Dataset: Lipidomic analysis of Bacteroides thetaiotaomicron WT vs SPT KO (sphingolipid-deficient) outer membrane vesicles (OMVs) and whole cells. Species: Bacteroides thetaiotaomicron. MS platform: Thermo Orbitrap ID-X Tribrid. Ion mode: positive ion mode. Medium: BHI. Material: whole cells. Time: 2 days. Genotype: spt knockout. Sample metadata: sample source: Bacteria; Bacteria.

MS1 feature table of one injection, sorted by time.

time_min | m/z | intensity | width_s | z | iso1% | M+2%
8.29 | 1042.923 | 8.2e4 | 2 | 1 | 62 | -
8.29 | 603.421 | 6.1e4 | 3 | - | - | -
8.29 | 1063.852 | 5.9e4 | 3 | 1 | 98 | -
8.29 | 544.494 | 5.8e4 | 3 | - | - | -
8.29 | 665.392 | 5.0e4 | 4 | - | - | -
8.29 | 879.435 | 4.3e4 | 5 | - | - | -
8.30 | 736.513 | 1.5e5 | 9 | 1 | 46 | -
8.30 | 626.519 | 9.8e4 | 3 | - | - | -
8.30 | 714.507 | 9.1e4 | 3 | 1 | 45 | -
8.31 | 598.504 | 9.0e4 | 3 | 1 | 31 | -
8.31 | 257.211 | 8.6e4 | 5 | - | - | -
8.31 | 1060.881 | 4.7e4 | 4 | - | - | -
8.31 | 968.761 | 4.3e4 | 5 | - | - | -
8.31 | 536.165 | 2.5e5 | 3 | 1 | 35 | 19
8.32 | 313.274 | 1.7e5 | 6 | 1 | 22 | -
8.32 | 748.514 | 4.8e4 | 6 | 1 | 53 | -
8.33 | 1059.878 | 6.4e4 | 5 | - | - | -
8.33 | 580.494 | 5.5e4 | 3 | - | - | -
8.33 | 716.229 | 5.1e4 | 3 | 1 | 56 | -
8.34 | 547.434 | 1.9e5 | 4 | 1 | 40 | -
8.34 | 1009.841 | 8.5e4 | 2 | 1 | 64 | -
8.34 | 507.441 | 5.1e4 | 5 | - | - | -
8.34 | 513.371 | 5.0e4 | 4 | - | - | -
8.34 | 651.567 | 4.4e4 | 6 | - | - | -
8.34 | 360.865 | 4.3e4 | 11 | - | - | -
8.35 | 597.449 | 2.5e5 | 3 | 1 | 34 | -
8.35 | 338.909 | 1.8e5 | 13 | - | - | -
8.35 | 492.441 | 1.7e5 | 3 | 1 | 30 | -
8.35 | 475.415 | 8.0e4 | 4 | 1 | 44 | -
8.35 | 592.494 | 7.9e4 | 3 | 1 | 44 | -
8.35 | 419.352 | 5.9e4 | 3 | - | - | -
8.35 | 334.865 | 5.0e4 | 9 | - | - | -
8.35 | 510.855 | 4.4e4 | 11 | - | - | -
8.35 | 436.851 | 4.3e4 | 11 | - | - | -
8.35 | 609.449 | 1.0e5 | 3 | 1 | 38 | -
8.35 | 440.894 | 6.1e4 | 10 | - | - | -
8.35 | 547.400 | 5.5e4 | 3 | 1 | 46 | -
8.35 | 432.895 | 4.9e4 | 12 | - | - | -
8.35 | 344.876 | 4.5e4 | 12 | - | - | -
8.35 | 462.850 | 4.4e4 | 12 | - | - | -
